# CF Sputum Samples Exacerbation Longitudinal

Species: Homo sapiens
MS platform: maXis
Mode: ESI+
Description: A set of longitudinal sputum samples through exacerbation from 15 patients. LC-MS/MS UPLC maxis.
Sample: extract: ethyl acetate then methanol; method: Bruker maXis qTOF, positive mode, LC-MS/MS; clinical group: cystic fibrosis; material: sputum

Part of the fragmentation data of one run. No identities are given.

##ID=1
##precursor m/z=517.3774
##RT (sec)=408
517.3774  100
513.0923  4
511.9164  3
494.2668  3
491.3818  4
488.8484  4
479.8347  6
468.8341  6
459.2738  4
453.0128  4
450.8509  4
440.2565  5
436.8639  4
426.3375  8
425.8568  3
413.2892  4
411.1960  4
405.8261  5
404.0160  3
400.8500  3
399.7032  4
384.8359  4
384.7773  7
375.3803  5
363.8827  5
360.8860  5
359.6960  4
355.0459  4
342.8229  4
317.3260  5
288.2043  4
246.8991  4
184.0857  4
151.0276  5
129.1042  5
104.1099  6
//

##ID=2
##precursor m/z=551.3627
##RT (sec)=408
551.3607  100
513.7958  8
508.1589  8
502.8029  13
495.2850  9
471.1855  8
461.2662  11
452.1153  7
451.4934  10
450.3355  11
448.8459  13
446.0968  11
437.1094  17
425.8733  13
407.7970  9
406.9977  8
396.8555  10
391.8167  13
389.8376  9
388.0832  10
374.8869  9
373.2356  9
370.8518  18
361.0750  13
359.8621  11
354.9184  13
348.8519  10
287.1478  8
277.1329  11
275.1387  10
240.9994  9
227.0239  8
200.9537  10
133.9727  10
119.0897  11
117.9566  11
//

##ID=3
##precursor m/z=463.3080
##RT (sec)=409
463.3088  100
424.8799  7
401.1751  9
400.3481  13
391.2102  11
388.8951  9
387.2642  11
376.1017  11
372.0715  14
370.8824  9
367.1893  4
364.8172  6
361.2112  5
358.8812  8
353.8844  8
352.8817  8
345.8586  4
344.8452  11
343.1104  10
334.8661  9
332.8677  12
330.8900  8
327.9750  12
323.7788  4
322.2158  8
321.2270  11
298.9349  12
293.1378  9
277.8821  10
263.0148  9
239.9994  7
194.9366  7
184.0695  9
171.0298  8
156.0781  8
139.0087  14
//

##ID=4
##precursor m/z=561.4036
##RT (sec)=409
561.4045  100
541.3393  15
532.2420  19
505.7929  14
498.8302  13
498.4957  19
480.4845  18
473.8115  12
470.8443  12
470.0112  13
464.8265  14
463.5359  13
462.7564  12
460.5029  14
457.2118  15
451.3877  12
436.8181  13
433.2773  17
424.4780  21
400.8580  16
396.8278  14
390.2189  17
388.8991  15
386.8961  17
381.1592  14
359.2168  12
339.2872  14
322.8735  16
299.0622  24
247.0805  17
224.9297  21
189.1287  19
184.0776  13
146.9852  15
131.9669  18
103.0404  13
//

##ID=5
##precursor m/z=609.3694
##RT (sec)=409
609.3679  100
607.4490  16
607.4097  9
592.8132  15
579.8359  11
564.7722  9
550.8360  16
548.7640  13
543.3090  11
543.1235  14
528.8177  9
526.2920  14
514.7887  10
507.3472  13
506.7780  20
502.8297  13
496.8586  13
492.8299  14
486.7869  25
480.8029  18
478.7715  17
465.7538  10
427.8387  13
413.2892  9
408.2231  10
405.1969  21
382.3257  14
371.8758  19
338.9134  15
319.1828  12
317.2054  14
304.3338  10
301.2206  13
292.9129  11
221.0810  13
103.0768  14
//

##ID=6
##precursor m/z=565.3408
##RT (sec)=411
565.3405  100
563.3897  14
562.4196  11
562.2400  11
561.3956  14
560.8158  15
537.0554  12
520.2903  13
516.8000  14
507.3113  18
502.7806  22
501.2289  22
483.0661  11
482.3184  12
477.2443  20
463.8573  27
462.7778  14
441.8196  13
420.1836  14
416.4145  13
406.8290  18
404.8565  14
393.3309  17
384.8320  14
371.8988  17
366.1413  22
339.2359  15
321.1664  15
298.8661  22
270.3205  13
260.1308  15
226.9519  14
222.9730  19
186.1246  12
158.9681  19
99.9946  14
//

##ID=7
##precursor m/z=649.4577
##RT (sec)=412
649.4482  100
642.5167  12
631.4364  11
630.3067  12
626.7741  21
611.0940  11
603.0815  17
602.7590  15
592.8229  15
592.5759  18
591.7526  11
589.7838  11
578.7581  12
576.7681  12
565.8369  23
565.7422  13
555.2260  8
546.2773  11
526.5045  14
526.3721  13
516.8046  9
511.8668  9
494.2314  16
487.7929  14
450.8171  17
440.8496  15
435.8620  21
431.1672  13
406.8250  15
372.1752  15
273.1484  13
262.0764  26
209.1437  12
135.0044  14
105.8472  11
104.1078  15
//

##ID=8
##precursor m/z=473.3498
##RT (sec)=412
473.3499  100
471.3022  14
417.3206  13
408.6938  14
405.1688  12
399.0430  10
397.8473  15
386.8296  10
379.0329  17
377.8560  11
373.3817  14
365.2507  11
362.8509  18
361.9075  14
353.8806  11
343.1989  11
330.8725  14
327.1898  10
324.8038  16
322.8592  14
320.2682  12
296.0583  10
276.9001  18
268.1326  11
266.9249  10
245.9837  19
240.9160  9
235.1345  10
227.1859  16
224.9078  13
218.9703  14
215.1264  12
213.0763  10
200.0688  11
132.9909  16
88.0364  19
//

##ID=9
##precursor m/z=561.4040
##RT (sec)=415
561.4020  100
542.8174  5
542.7757  6
523.1262  4
515.3352  7
512.1370  8
510.8497  6
500.3649  5
489.9887  5
480.4757  7
479.2594  4
468.8557  6
461.9176  7
460.8062  4
449.2465  6
439.9726  4
432.8425  4
426.8296  6
420.8815  6
420.8162  5
416.9060  5
416.8004  7
414.8970  4
406.8250  8
391.8442  6
388.4753  7
385.1678  7
370.9668  5
362.8054  7
340.9867  5
293.1753  5
291.1308  6
288.9278  5
161.9631  7
133.9727  7
129.1042  5
//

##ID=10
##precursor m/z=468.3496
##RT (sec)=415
446.8604  11
429.8664  9
427.8510  11
416.8451  10
412.8604  10
410.8450  12
408.8346  12
408.2352  9
399.2657  12
398.8602  13
393.2934  10
392.8416  9
392.2993  18
352.8780  11
352.8320  10
347.8824  9
342.8524  11
340.8323  11
336.8575  11
334.8624  14
332.2273  14
321.2270  11
316.8476  9
313.3355  21
312.8818  9
312.3317  43
296.3247  13
295.3178  55
294.3193  100
289.6928  14
264.1327  11
262.9373  9
226.0205  11
198.0528  9
155.0084  12
144.0826  10
//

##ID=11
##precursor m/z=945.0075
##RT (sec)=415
942.4933  15
940.4721  53
926.0388  23
849.1609  44
820.1378  45
817.7458  23
795.3755  48
776.6784  26
776.5287  51
756.8344  12
742.5685  36
728.1645  33
704.8217  44
654.7675  45
645.0428  39
644.1270  36
644.0186  47
621.1368  14
616.5967  54
616.3744  40
566.1968  28
483.1667  30
473.2398  36
371.3694  33
325.2631  47
325.2356  100
324.2768  10
289.1579  38
//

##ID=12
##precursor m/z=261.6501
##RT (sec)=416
259.9639  16
256.9627  43
255.9620  19
254.9601  30
243.9559  46
240.9531  47
240.0765  20
238.9585  41
238.9339  36
237.9554  100
236.9511  89
236.9201  31
228.9893  31
226.9040  25
224.9446  39
221.2408  23
218.9347  35
214.9455  47
206.9249  31
202.9476  53
200.9308  90
194.9172  43
180.9962  43
175.9289  39
173.9940  38
171.9576  38
171.0324  36
165.1624  47
154.9430  51
139.0744  39
137.0796  49
133.9773  41
132.0081  47
120.9561  37
118.9182  31
55.9393  64
//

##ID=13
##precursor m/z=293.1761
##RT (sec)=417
273.8824  9
269.9181  13
260.9139  13
257.9782  13
256.8893  9
256.0957  11
255.1443  13
253.1550  9
245.9369  9
244.9236  11
242.9188  13
237.9382  13
230.9933  9
230.9328  11
228.9320  15
210.9701  13
207.9711  9
205.9155  16
197.8848  17
193.9625  11
181.1274  9
176.9731  10
175.9595  11
172.9525  23
162.9490  20
154.9423  30
152.9487  12
151.9462  13
146.9515  12
140.9252  11
136.9324  100
118.9234  23
117.9955  12
108.9969  12
107.0896  10
105.0726  13
//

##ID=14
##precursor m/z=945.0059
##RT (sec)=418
944.9978  100
942.6705  28
940.5392  14
909.5551  21
904.9333  18
868.6649  16
866.7302  18
859.5094  15
850.5881  8
849.5727  30
848.7202  13
846.6227  28
827.7070  10
827.3463  12
824.8466  23
823.2013  21
811.7187  19
805.3975  24
803.6871  12
792.4876  8
786.5935  7
773.4926  16
745.8206  19
739.7728  18
685.7363  19
658.4239  29
644.0108  19
460.7891  21
343.1805  20
213.1083  25
182.9668  27
130.9971  27
//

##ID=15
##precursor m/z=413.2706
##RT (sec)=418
371.8758  39
370.8889  95
366.8919  39
362.2445  43
362.2142  38
354.8852  40
352.8788  100
349.0527  39
341.2329  42
339.8630  49
338.2030  39
337.1996  88
337.0000  45
334.8566  42
333.3564  38
332.8734  66
331.2269  38
321.2127  70
320.9096  40
316.8795  86
316.8547  42
296.9008  79
296.8705  47
276.8977  42
274.8878  69
270.2386  45
265.1136  37
262.1924  47
245.1074  46
237.1069  36
225.9187  48
203.1093  58
180.9614  53
150.1289  36
133.1103  52
123.0488  47
//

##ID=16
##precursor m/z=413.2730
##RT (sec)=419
407.0940  40
391.1315  38
388.9074  45
385.8829  37
379.9789  40
374.8946  42
372.9588  38
370.8865  100
369.2515  47
368.8902  45
362.2559  51
354.8959  39
352.8787  44
346.8624  40
336.2368  37
334.8679  38
331.2179  77
327.8885  45
322.2158  49
318.8567  41
317.8513  38
316.8617  89
313.2198  46
310.9100  56
295.1892  45
293.1860  47
292.9039  57
274.8959  40
228.9802  43
223.1097  66
174.9430  54
149.1332  40
136.9352  45
121.1093  38
121.0677  54
118.9180  40
//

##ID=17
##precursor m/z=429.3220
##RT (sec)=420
429.3248  100
409.1163  11
398.8880  12
393.7020  10
387.8676  15
386.8139  10
386.2075  10
374.8522  15
370.8978  10
368.8934  20
367.3800  10
358.9227  10
351.8357  10
350.8919  10
349.2194  10
340.8948  14
331.2122  10
327.9282  9
324.2338  10
321.2127  12
317.1275  10
315.1600  13
311.3000  50
302.8289  12
277.9020  9
276.8910  15
272.2249  10
263.9645  10
258.0453  12
254.9981  12
251.0820  9
250.8834  13
197.9352  11
162.9422  9
158.9706  9
103.0990  9
//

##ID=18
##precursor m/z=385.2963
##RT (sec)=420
385.2982  100
381.9561  18
360.2587  7
351.8581  23
339.2368  19
327.1682  15
326.3300  16
324.3341  17
322.3766  18
319.8837  17
319.2019  22
306.9084  29
300.8477  10
298.8948  30
296.8705  21
279.1609  15
278.8716  17
273.8395  20
269.9214  24
267.9338  16
258.8932  4
255.8824  22
254.9187  19
245.9181  22
234.9819  16
231.0538  25
230.9601  60
229.8665  27
213.2158  19
205.0824  25
194.9116  22
188.9262  14
182.9587  21
158.9330  20
149.0287  16
//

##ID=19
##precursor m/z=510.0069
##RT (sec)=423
507.3409  94
493.9130  62
489.8786  57
480.4845  65
476.8140  62
472.7334  87
471.2979  58
461.1993  99
452.8219  57
450.8382  58
449.3224  100
446.8369  71
446.8075  75
444.8493  66
443.8802  79
433.8243  90
433.2483  73
422.1523  65
416.9060  77
397.7203  71
394.8651  84
390.0617  73
389.9045  70
386.3053  58
380.8407  73
379.8548  65
374.8753  64
352.8668  68
344.2173  84
250.9338  81
232.9363  82
226.9699  57
149.0676  81
141.1521  70
105.1093  77
104.1119  87
//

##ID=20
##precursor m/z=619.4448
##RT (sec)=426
619.4459  100
608.2390  4
598.7981  4
575.1919  5
554.7759  4
550.2943  4
547.8134  6
540.0112  11
538.8510  5
536.3131  5
530.1916  3
522.0115  7
518.7383  6
495.3072  6
466.8812  7
459.8156  10
457.8376  7
457.8035  3
439.8557  7
425.3149  5
376.8160  5
351.2536  5
350.9142  6
341.2587  4
292.2117  7
292.1709  5
289.1542  6
268.1000  5
262.9212  4
255.0363  5
245.1167  4
226.9579  4
173.1367  8
115.0865  7
//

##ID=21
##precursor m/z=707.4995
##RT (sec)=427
707.4955  100
705.4242  19
660.3761  19
659.4303  21
659.2463  18
657.9644  23
647.3940  26
644.0007  13
643.0970  14
608.7643  16
596.7204  20
593.3803  17
590.9540  15
566.5093  19
562.1881  25
556.7652  14
549.0532  22
548.8527  15
533.9008  15
522.8212  42
506.8452  20
500.8369  19
485.1724  17
387.2329  18
382.8785  15
366.2670  26
353.1547  20
339.2799  16
336.0763  20
318.9127  15
314.1151  18
313.2163  16
231.0448  32
223.1513  25
184.0762  83
135.0067  30
//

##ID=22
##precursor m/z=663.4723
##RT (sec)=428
663.4722  100
644.7635  20
615.3224  37
598.7591  13
596.7593  19
573.8038  19
572.7507  13
563.7606  27
550.7846  16
550.7379  31
548.7454  26
533.2250  28
532.3845  20
502.7851  15
498.5058  16
494.7847  21
468.8169  12
467.8263  15
462.8078  18
436.1238  14
422.8477  14
392.8845  23
385.1913  12
341.0638  14
338.1262  20
337.2923  20
334.3127  16
297.1723  31
168.9333  15
168.0730  27
138.0553  20
//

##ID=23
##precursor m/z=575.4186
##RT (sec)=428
575.4207  100
573.4606  3
555.1791  2
538.8094  4
536.7787  3
530.7875  2
526.7740  4
482.8562  3
472.8459  5
469.0668  4
446.8243  3
437.8503  5
420.8407  3
418.8507  1
414.8547  3
414.2770  2
401.8268  4
394.0179  3
393.3546  3
392.8672  3
388.3498  3
374.8445  2
326.9055  1
325.9095  3
324.8792  3
321.0986  4
304.8861  2
240.9284  3
235.1467  4
172.1195  4
134.0902  3
107.9646  3
//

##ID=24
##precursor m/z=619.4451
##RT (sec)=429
619.4481  100
609.6632  7
601.2648  5
594.1465  4
585.7983  6
579.1077  5
576.7920  4
558.0198  7
540.0166  6
536.7880  4
534.7794  4
528.2550  5
526.9841  4
524.8117  5
518.8198  7
504.8310  7
491.1569  9
486.8176  6
481.3966  7
479.8216  6
478.3231  7
463.2660  7
460.7336  8
449.9090  7
420.0980  6
407.1984  8
397.8473  5
392.8692  5
366.0651  5
361.2490  5
322.2801  5
291.2463  5
278.9581  6
232.9454  8
//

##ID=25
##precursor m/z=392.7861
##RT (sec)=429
371.7683  42
370.8594  37
357.8452  38
355.2184  40
349.8860  44
346.3251  39
344.1139  42
337.2282  46
337.2056  89
335.1284  42
331.9299  48
331.2269  32
331.1400  43
330.9003  36
329.8971  34
327.1790  34
319.8943  40
317.1559  36
312.9091  33
308.9165  47
295.1984  48
292.9129  39
291.8750  55
283.6847  33
276.9076  55
257.2627  50
252.8764  40
234.8995  43
188.9536  32
184.0938  37
177.1135  46
150.0290  56
149.0270  100
135.0529  43
112.1190  43
104.1078  32
//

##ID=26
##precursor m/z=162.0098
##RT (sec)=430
159.0133  50
158.9731  64
154.9786  39
152.9537  50
149.1203  100
148.1166  41
146.0820  54
145.0762  77
138.9570  43
136.1073  36
135.1109  40
134.9445  50
134.0995  46
133.9796  44
132.0859  49
131.0472  49
124.9769  50
122.9539  45
122.0903  41
119.0876  38
118.0632  54
116.9321  38
107.0710  36
105.9434  57
101.9504  92
97.9592  52
94.0651  61
91.0571  46
//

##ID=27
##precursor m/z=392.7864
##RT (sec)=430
373.2702  41
367.0977  48
366.8597  46
356.8858  46
355.2072  34
353.9106  38
353.0986  34
343.1997  40
340.0832  54
339.2175  43
332.6555  47
332.2273  46
331.6544  39
331.2213  82
330.8901  41
319.2031  37
316.9007  34
316.8582  44
313.2374  38
313.2093  70
312.9308  37
312.8853  33
302.1090  42
295.1991  41
294.9070  39
293.1855  48
283.1185  34
267.1656  50
256.8958  47
252.1175  44
180.9667  36
162.9532  39
150.0290  46
149.0239  100
136.0632  45
120.0821  46
//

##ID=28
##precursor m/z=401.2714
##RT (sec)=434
399.3138  100
384.9921  12
363.8865  13
339.2238  14
337.2229  13
327.0422  12
323.8755  10
321.2115  12
319.2006  11
315.0399  13
313.2053  12
312.8923  10
300.8995  14
299.1999  10
296.1919  12
274.8515  12
255.1348  10
254.9282  10
245.1603  15
233.1216  12
223.1483  11
216.1873  11
209.1322  11
207.0995  13
204.9086  12
201.1710  13
198.9781  12
177.1664  14
161.1017  14
159.1212  11
157.1119  13
157.0144  13
143.0882  11
135.0876  10
104.1119  13
93.0640  11
//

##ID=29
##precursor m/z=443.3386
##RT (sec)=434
443.3385  100
417.3206  3
384.8788  4
378.2545  4
367.1709  11
365.1442  3
364.8772  3
363.2187  2
362.8736  2
361.2982  3
341.6963  2
339.2100  3
334.0035  3
329.1222  3
326.9343  3
323.2347  3
320.1970  2
319.1971  5
317.1771  3
315.8281  5
314.8845  3
312.9205  3
308.8360  3
304.8896  3
300.8822  2
298.9418  3
298.8730  3
294.9055  3
293.1753  3
264.2718  3
245.0762  3
239.0938  3
181.9560  2
159.1137  4
152.9561  2
139.0509  4
//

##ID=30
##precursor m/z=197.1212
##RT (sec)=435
194.9937  29
194.9079  28
182.1601  19
181.9828  15
177.9673  18
176.9801  44
175.9817  19
174.9744  66
172.1169  17
171.1183  8
164.9707  29
162.9752  19
158.9680  26
158.9305  20
157.9585  23
156.9640  100
149.0199  29
140.9582  68
140.1137  25
138.9523  43
131.0631  6
131.0021  93
121.0239  29
115.0054  22
102.9738  22
100.9921  23
98.9743  23
97.9671  22
//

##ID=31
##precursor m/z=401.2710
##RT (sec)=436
399.4577  10
399.3850  9
399.3153  100
377.8831  12
374.8985  8
339.8887  10
339.8557  8
337.2124  13
334.1927  10
331.2157  9
317.2020  15
316.8653  8
315.8812  9
313.2057  9
311.2014  10
301.3726  8
296.8739  12
291.9022  8
268.8743  8
225.1656  10
223.1097  8
187.1441  8
184.0722  9
180.9560  8
163.1430  8
163.0210  9
151.0692  10
144.0945  8
130.0013  8
129.0703  9
128.8940  9
127.0098  8
119.0897  12
109.0998  9
102.0931  11
97.0650  9
//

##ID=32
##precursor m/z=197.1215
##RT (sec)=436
195.0005  31
194.9127  39
192.9992  13
192.9771  27
181.0149  30
178.9857  24
176.9822  100
175.1537  5
175.1062  13
174.9754  98
172.0307  22
166.9577  36
161.9580  44
158.9745  35
158.9280  25
156.9627  74
152.9487  32
151.0130  27
150.0680  27
146.9756  19
142.9858  42
140.9626  35
139.9465  45
138.9498  54
137.1308  33
134.9419  67
131.0039  25
126.9762  31
116.9342  31
115.0395  40
114.9499  4
112.9931  78
109.9589  30
95.0656  34
//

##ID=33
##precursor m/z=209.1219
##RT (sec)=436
209.1207  43
206.8504  33
199.0595  48
197.1352  37
194.9037  33
186.9684  40
185.9590  58
184.1127  43
181.1113  45
176.9833  41
172.9639  50
172.1038  49
168.9576  72
163.9625  57
160.9111  48
159.0559  60
158.9719  39
157.1042  56
153.0251  25
149.0151  59
141.0741  49
140.9608  36
133.1011  33
132.0104  17
131.0067  100
125.9824  40
124.9725  49
120.9539  41
118.0711  45
112.9909  45
106.0766  39
105.0726  37
104.9988  53
103.0566  39
93.0686  41
91.0553  48
//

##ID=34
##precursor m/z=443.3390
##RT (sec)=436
443.3373  100
425.1672  11
398.8801  11
378.2739  8
370.6640  13
367.2274  11
367.1711  8
365.2127  10
363.2368  12
349.1674  9
347.8156  16
342.2557  11
339.2148  8
338.8622  9
337.2046  8
327.9138  9
327.1106  9
324.0332  8
319.8232  12
313.2027  11
307.2084  16
306.9468  9
289.8724  9
280.9493  11
280.8926  14
261.1396  14
259.9382  10
243.0863  11
234.8843  8
222.9017  8
222.1060  16
216.9781  9
203.1830  12
196.0497  8
181.0899  9
140.1443  12
//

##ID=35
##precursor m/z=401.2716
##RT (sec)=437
401.2658  46
399.3133  100
374.9293  23
358.3611  19
356.0179  23
349.2312  17
346.1918  17
342.8561  21
340.3916  23
337.2106  20
331.1472  18
320.8918  20
315.9024  29
312.8783  17
309.8827  18
304.8931  20
303.8237  25
297.0420  21
290.9170  20
281.1836  18
246.1210  20
235.1009  23
223.0502  19
214.9251  19
211.1199  22
191.0412  21
190.9669  21
180.9579  18
156.0359  24
151.0130  19
145.0997  19
136.9258  20
133.1080  19
125.0014  22
113.0947  21
107.0875  24
//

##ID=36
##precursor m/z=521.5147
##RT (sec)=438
519.3503  49
518.8607  44
507.9934  63
500.5474  45
481.5888  46
480.9950  43
474.8130  60
469.0367  66
466.7078  43
463.2403  41
461.0136  44
459.0392  50
453.5255  45
451.5023  72
445.1516  42
443.2012  41
442.3176  45
427.7276  63
426.8390  59
424.4821  70
423.2529  42
418.2444  45
417.2346  100
392.8653  49
386.1801  47
367.8799  59
367.2350  67
349.2237  44
344.2155  55
343.1981  98
341.2477  43
339.3019  41
339.2249  47
271.0539  75
253.0062  63
150.9738  59
//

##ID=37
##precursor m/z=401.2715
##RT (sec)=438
399.3137  100
391.1079  18
349.2572  22
346.2103  19
343.1971  22
331.2161  19
330.8720  25
319.1919  22
311.2926  20
311.1873  18
295.1976  36
294.8884  17
292.9095  18
291.9022  29
291.1546  18
281.1395  21
274.8549  23
273.8527  26
266.0607  24
253.1898  21
249.9292  19
249.1432  19
248.9422  17
244.1020  27
220.9419  21
198.9837  24
184.0722  17
175.9659  19
175.1142  24
170.9726  23
137.0283  29
135.0830  20
135.0047  23
131.0905  19
130.9925  17
107.0072  19
//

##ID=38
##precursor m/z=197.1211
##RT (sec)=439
197.1240  23
194.9894  5
192.9909  15
181.0953  15
179.1295  6
176.9825  64
175.9754  26
174.9729  100
173.0817  26
167.0194  19
166.9551  29
163.9625  33
161.9656  25
159.1438  16
158.9724  79
157.9635  50
157.2065  14
157.0169  5
156.9639  95
154.9935  23
152.9586  26
149.0108  17
142.9168  23
140.9614  46
138.9506  28
135.0067  32
134.9443  17
131.0025  49
122.9517  15
113.9450  22
112.9910  21
111.0195  29
110.0758  23
107.0855  21
100.9921  17
98.9739  25
//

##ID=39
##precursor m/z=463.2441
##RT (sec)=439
404.8765  12
394.2471  13
391.3323  23
380.8290  13
368.8577  11
362.2029  12
361.2113  43
355.8376  12
351.1902  13
348.1200  10
347.8601  15
346.9662  14
345.1980  12
344.2032  28
343.3119  11
343.1989  100
337.2119  10
331.2414  11
322.7304  11
321.2270  13
313.2163  21
306.9015  10
293.9186  12
282.9042  10
280.0827  10
228.1167  10
216.0498  12
209.0891  12
205.0539  14
201.8887  13
196.0051  12
177.1320  15
165.0525  13
161.1384  14
147.0359  13
136.9328  16
//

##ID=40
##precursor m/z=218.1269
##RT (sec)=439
214.9338  11
209.0862  13
209.0574  23
203.1830  10
199.9995  15
195.9410  12
194.9089  16
192.0796  19
184.9481  21
181.9799  10
178.9750  15
171.0272  12
167.0323  29
163.1125  10
162.9524  18
158.9355  18
156.9670  12
154.9316  15
153.1236  10
150.0168  15
149.1235  14
149.0125  31
148.8611  16
133.1016  24
133.0070  21
131.0019  100
128.9857  21
121.1009  16
119.0962  21
112.9890  20
112.9656  12
104.9849  14
102.9657  15
100.9961  19
98.9765  38
91.0552  13
//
